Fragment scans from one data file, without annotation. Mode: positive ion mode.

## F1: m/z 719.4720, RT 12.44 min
pico m/z 109.1029, int. 3
pico m/z 111.0810, int. 2
pico m/z 151.1520, int. 2
pico m/z 171.1076, int. 2
pico m/z 188.1155, int. 3
pico m/z 230.1431, int. 3
pico m/z 414.2635, int. 3
pico m/z 491.3708, int. 2
pico m/z 637.4651, int. 2
pico m/z 637.4771, int. 2
pico m/z 669.5012, int. 2
pico m/z 670.5075, int. 2
pico m/z 717.4886, int. 2
pico m/z 717.4929, int. 2
pico m/z 717.5098, int. 2
pico m/z 719.4710, int. 72
pico m/z 719.4753, int. 100
pico m/z 719.4795, int. 43

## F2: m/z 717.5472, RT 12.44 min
pico m/z 113.0264, int. 37
pico m/z 133.0888, int. 49
pico m/z 134.0916, int. 58
pico m/z 366.1577, int. 18
pico m/z 499.2628, int. 18
pico m/z 551.3215, int. 28
pico m/z 575.2637, int. 37
pico m/z 623.4271, int. 14
pico m/z 698.5045, int. 26
pico m/z 702.7417, int. 28
pico m/z 710.4919, int. 22
pico m/z 715.5048, int. 15
pico m/z 715.5175, int. 31
pico m/z 717.5395, int. 100
pico m/z 717.5437, int. 72
pico m/z 717.5479, int. 97
pico m/z 717.5522, int. 33
pico m/z 717.5564, int. 80

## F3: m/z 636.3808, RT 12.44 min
pico m/z 100.0772, int. 15
pico m/z 100.1151, int. 12
pico m/z 101.0724, int. 20
pico m/z 101.0756, int. 12
pico m/z 102.0934, int. 51
pico m/z 102.1301, int. 100
pico m/z 103.0954, int. 6
pico m/z 154.1294, int. 4
pico m/z 200.2430, int. 12
pico m/z 201.2416, int. 6
pico m/z 537.3118, int. 17
pico m/z 538.3123, int. 4

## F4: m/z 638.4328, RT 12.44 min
pico m/z 100.1135, int. 14
pico m/z 101.0724, int. 17
pico m/z 102.0934, int. 25
pico m/z 102.1285, int. 100
pico m/z 103.0954, int. 5
pico m/z 103.1323, int. 3
pico m/z 104.1087, int. 5
pico m/z 537.3118, int. 5
pico m/z 538.3196, int. 3

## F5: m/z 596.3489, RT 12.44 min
pico m/z 537.3155, int. 100
pico m/z 538.3196, int. 22
pico m/z 539.3210, int. 3

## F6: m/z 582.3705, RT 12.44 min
pico m/z 95.0869, int. 9
pico m/z 127.1157, int. 7
pico m/z 281.1402, int. 5
pico m/z 397.1622, int. 6
pico m/z 469.3926, int. 6
pico m/z 536.4550, int. 5
pico m/z 537.3155, int. 100
pico m/z 538.3160, int. 44
pico m/z 539.3321, int. 6
pico m/z 580.4755, int. 5
pico m/z 582.3732, int. 73

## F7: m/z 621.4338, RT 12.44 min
pico m/z 98.1045, int. 10
pico m/z 99.0821, int. 15
pico m/z 123.1193, int. 11
pico m/z 127.1140, int. 16
pico m/z 165.0903, int. 9
pico m/z 393.2260, int. 10
pico m/z 427.3726, int. 11
pico m/z 605.3858, int. 9
pico m/z 619.4051, int. 8
pico m/z 619.4208, int. 22
pico m/z 619.4248, int. 33
pico m/z 619.4445, int. 13
pico m/z 619.4680, int. 8
pico m/z 619.5546, int. 9
pico m/z 621.4283, int. 28
pico m/z 621.4323, int. 85
pico m/z 621.4362, int. 100
pico m/z 621.4401, int. 40

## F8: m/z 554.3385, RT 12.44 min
pico m/z 297.2165, int. 11
pico m/z 457.3510, int. 6
pico m/z 467.2450, int. 4
pico m/z 535.4417, int. 6
pico m/z 537.2825, int. 5
pico m/z 537.3118, int. 35
pico m/z 537.3155, int. 93
pico m/z 537.3192, int. 100
pico m/z 537.3228, int. 19
pico m/z 538.3160, int. 33
pico m/z 538.3196, int. 19
pico m/z 538.3233, int. 26
pico m/z 539.3174, int. 14
pico m/z 539.3284, int. 5

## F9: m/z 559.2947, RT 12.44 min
pico m/z 559.2980, int. 100
pico m/z 559.3018, int. 35
pico m/z 559.3242, int. 1
pico m/z 559.3279, int. 2

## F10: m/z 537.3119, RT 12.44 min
pico m/z 327.0819, int. 1
pico m/z 397.1591, int. 1
pico m/z 467.2382, int. 4
pico m/z 468.2464, int. 1
pico m/z 537.3155, int. 100

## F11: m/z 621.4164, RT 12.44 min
pico m/z 599.6179, int. 16
pico m/z 604.4142, int. 19
pico m/z 618.4262, int. 16
pico m/z 619.4051, int. 16
pico m/z 619.4445, int. 98
pico m/z 621.4204, int. 100

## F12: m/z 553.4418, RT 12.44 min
pico m/z 126.1040, int. 16
pico m/z 233.1205, int. 14
pico m/z 249.1122, int. 13
pico m/z 318.2907, int. 11
pico m/z 403.2826, int. 13
pico m/z 403.2858, int. 12
pico m/z 403.2921, int. 15
pico m/z 440.3011, int. 23
pico m/z 494.3493, int. 14
pico m/z 520.3272, int. 13
pico m/z 520.3308, int. 15
pico m/z 535.3466, int. 12
pico m/z 535.3575, int. 14
pico m/z 551.3772, int. 12
pico m/z 553.4385, int. 23
pico m/z 553.4423, int. 39
pico m/z 553.4459, int. 72
pico m/z 553.4496, int. 100

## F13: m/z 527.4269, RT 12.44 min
pico m/z 118.0541, int. 4
pico m/z 130.1555, int. 9
pico m/z 130.1609, int. 26
pico m/z 131.0313, int. 2
pico m/z 131.1616, int. 8
pico m/z 149.0996, int. 6
pico m/z 339.2973, int. 2
pico m/z 434.3791, int. 3
pico m/z 468.9169, int. 4
pico m/z 488.3140, int. 5
pico m/z 493.3871, int. 5
pico m/z 509.4124, int. 3
pico m/z 525.4150, int. 7
pico m/z 527.4236, int. 29
pico m/z 527.4308, int. 100

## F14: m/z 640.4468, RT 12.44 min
pico m/z 115.1125, int. 49
pico m/z 115.1142, int. 54
pico m/z 125.0892, int. 33
pico m/z 214.1553, int. 31
pico m/z 325.8855, int. 34
pico m/z 330.2389, int. 35
pico m/z 331.8893, int. 38
pico m/z 360.7530, int. 43
pico m/z 475.8478, int. 34
pico m/z 503.3423, int. 33
pico m/z 630.9305, int. 35
pico m/z 636.9385, int. 34
pico m/z 638.4390, int. 35
pico m/z 638.7584, int. 34
pico m/z 640.4410, int. 100
pico m/z 640.4449, int. 70
pico m/z 640.4490, int. 66
pico m/z 640.4529, int. 49

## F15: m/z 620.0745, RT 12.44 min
pico m/z 185.1364, int. 43
pico m/z 204.1393, int. 34
pico m/z 214.1577, int. 33
pico m/z 244.1514, int. 34
pico m/z 305.8740, int. 34
pico m/z 311.2062, int. 40
pico m/z 407.8175, int. 36
pico m/z 486.3291, int. 35
pico m/z 613.0854, int. 38
pico m/z 613.4258, int. 34
pico m/z 613.9269, int. 33
pico m/z 617.9272, int. 35
pico m/z 618.1551, int. 44
pico m/z 618.4223, int. 100
pico m/z 618.4341, int. 38
pico m/z 620.0660, int. 72
pico m/z 620.0699, int. 34
pico m/z 620.0778, int. 55

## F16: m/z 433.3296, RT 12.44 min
pico m/z 99.1199, int. 17
pico m/z 121.0310, int. 14
pico m/z 127.1425, int. 19
pico m/z 127.1532, int. 11
pico m/z 149.0224, int. 15
pico m/z 149.0244, int. 60
pico m/z 149.0263, int. 100
pico m/z 149.0282, int. 33
pico m/z 149.0302, int. 17
pico m/z 150.0292, int. 51
pico m/z 167.0330, int. 4
pico m/z 201.2461, int. 14
pico m/z 275.1682, int. 9
pico m/z 275.1708, int. 11
pico m/z 276.1809, int. 14
pico m/z 290.1835, int. 10
pico m/z 372.1785, int. 15
pico m/z 433.3357, int. 10

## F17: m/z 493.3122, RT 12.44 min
pico m/z 105.0736, int. 5
pico m/z 111.0410, int. 11
pico m/z 111.0427, int. 6
pico m/z 111.0443, int. 7
pico m/z 112.0508, int. 10
pico m/z 127.0356, int. 8
pico m/z 142.0606, int. 6
pico m/z 142.9472, int. 6
pico m/z 144.9950, int. 1
pico m/z 146.0225, int. 15
pico m/z 453.1801, int. 6
pico m/z 493.3099, int. 38
pico m/z 493.3134, int. 19
pico m/z 493.3169, int. 100

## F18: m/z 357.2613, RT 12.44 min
pico m/z 119.0693, int. 7
pico m/z 119.0728, int. 8
pico m/z 299.1977, int. 7
pico m/z 357.2588, int. 19
pico m/z 357.2617, int. 37
pico m/z 357.2647, int. 100

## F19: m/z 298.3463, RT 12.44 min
pico m/z 97.1022, int. 7
pico m/z 102.1301, int. 5
pico m/z 186.2217, int. 10
pico m/z 186.2238, int. 9
pico m/z 186.2260, int. 12
pico m/z 200.2408, int. 5
pico m/z 201.2483, int. 4
pico m/z 214.2571, int. 5
pico m/z 250.2209, int. 8
pico m/z 255.2932, int. 5
pico m/z 256.2637, int. 7
pico m/z 298.3455, int. 26
pico m/z 298.3482, int. 100

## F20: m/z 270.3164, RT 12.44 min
pico m/z 186.2238, int. 1
pico m/z 186.2260, int. 1
pico m/z 270.3166, int. 42
pico m/z 270.3192, int. 100

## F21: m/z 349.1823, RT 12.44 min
pico m/z 232.0553, int. 3
pico m/z 311.0167, int. 3
pico m/z 349.1806, int. 26
pico m/z 349.1836, int. 100
pico m/z 349.1866, int. 84

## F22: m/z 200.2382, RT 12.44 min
pico m/z 116.1423, int. 3
pico m/z 116.1440, int. 4
pico m/z 116.1457, int. 7
pico m/z 116.1474, int. 1
pico m/z 200.2386, int. 100
pico m/z 200.2408, int. 55

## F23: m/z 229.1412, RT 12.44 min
pico m/z 229.1373, int. 14
pico m/z 229.1397, int. 14
pico m/z 229.1421, int. 100
pico m/z 229.1445, int. 29
pico m/z 229.1468, int. 16

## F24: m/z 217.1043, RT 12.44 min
pico m/z 175.0200, int. 1
pico m/z 217.1047, int. 22
pico m/z 217.1070, int. 100

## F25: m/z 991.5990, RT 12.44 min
pico m/z 96.9232, int. 9
pico m/z 101.0597, int. 26
pico m/z 103.0761, int. 34
pico m/z 123.0912, int. 41
pico m/z 129.0939, int. 25
pico m/z 135.1054, int. 27
pico m/z 185.1837, int. 32
pico m/z 238.1246, int. 21
pico m/z 395.2246, int. 19
pico m/z 541.3635, int. 22
pico m/z 576.2723, int. 19
pico m/z 737.3752, int. 20
pico m/z 931.6768, int. 20
pico m/z 988.6385, int. 27
pico m/z 991.5872, int. 13
pico m/z 991.5971, int. 70
pico m/z 991.6021, int. 100
pico m/z 991.6120, int. 18

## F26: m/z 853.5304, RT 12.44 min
pico m/z 151.0763, int. 38
pico m/z 152.0802, int. 28
pico m/z 166.0989, int. 45
pico m/z 167.0718, int. 27
pico m/z 227.2062, int. 23
pico m/z 368.1865, int. 38
pico m/z 408.2516, int. 23
pico m/z 408.2644, int. 33
pico m/z 435.2787, int. 26
pico m/z 679.4041, int. 54
pico m/z 679.4082, int. 75
pico m/z 679.4123, int. 65
pico m/z 680.4218, int. 28
pico m/z 851.5414, int. 24
pico m/z 853.5209, int. 73
pico m/z 853.5301, int. 100
pico m/z 853.5347, int. 55
pico m/z 853.5393, int. 80

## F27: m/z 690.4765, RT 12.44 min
pico m/z 99.0821, int. 58
pico m/z 115.0752, int. 31
pico m/z 115.1142, int. 60
pico m/z 175.1392, int. 22
pico m/z 359.2628, int. 24
pico m/z 414.0191, int. 25
pico m/z 685.9525, int. 26
pico m/z 687.7085, int. 24
pico m/z 688.4878, int. 25
pico m/z 688.4961, int. 51
pico m/z 688.5002, int. 49
pico m/z 688.5044, int. 37
pico m/z 690.4671, int. 44
pico m/z 690.4713, int. 100
pico m/z 690.4754, int. 76
pico m/z 690.4796, int. 34
pico m/z 690.4837, int. 85

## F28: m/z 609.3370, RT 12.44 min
pico m/z 115.0786, int. 3
pico m/z 328.0829, int. 6
pico m/z 443.1208, int. 4
pico m/z 575.4077, int. 3
pico m/z 595.3535, int. 4
pico m/z 606.4166, int. 1
pico m/z 607.3782, int. 4
pico m/z 609.3348, int. 71
pico m/z 609.3427, int. 100

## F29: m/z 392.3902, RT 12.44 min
pico m/z 97.1022, int. 44
pico m/z 113.1306, int. 42
pico m/z 130.1609, int. 24
pico m/z 130.1627, int. 38
pico m/z 133.1162, int. 37
pico m/z 138.1290, int. 42
pico m/z 149.0263, int. 100
pico m/z 149.0282, int. 53
pico m/z 155.1198, int. 26
pico m/z 156.1409, int. 43
pico m/z 195.1240, int. 43
pico m/z 195.1262, int. 66
pico m/z 270.2491, int. 37
pico m/z 271.2658, int. 27
pico m/z 375.3497, int. 30
pico m/z 392.3897, int. 92
pico m/z 392.3929, int. 97
pico m/z 392.3960, int. 55

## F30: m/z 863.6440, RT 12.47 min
pico m/z 111.0477, int. 11
pico m/z 133.0870, int. 16
pico m/z 139.1114, int. 10
pico m/z 163.1488, int. 10
pico m/z 200.2453, int. 12
pico m/z 277.1087, int. 13
pico m/z 693.4226, int. 11
pico m/z 704.5232, int. 17
pico m/z 756.4858, int. 9
pico m/z 788.4451, int. 10
pico m/z 844.5878, int. 7
pico m/z 861.6378, int. 7
pico m/z 861.6564, int. 10
pico m/z 863.6382, int. 71
pico m/z 863.6429, int. 25
pico m/z 863.6475, int. 100
pico m/z 863.6522, int. 27
pico m/z 863.6569, int. 34

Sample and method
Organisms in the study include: Penicillium atramentosum, Vibrio cholerae O1 biovar El Tor
MS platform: timsTOF fleX
Preparation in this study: LC-TIMS-MS/MS and MALDI-TIMS-qTOF imaging on a timsTOF fleX; samples at 1 mg/mL in methanol.
Run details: method: timsTOF fleX
Study: TIMSCONVERT Raw Data LC-TIMS-MS/MS MALDI-TIMS-qTOF-DD MAALDI-TIMS-qTOF-IMS
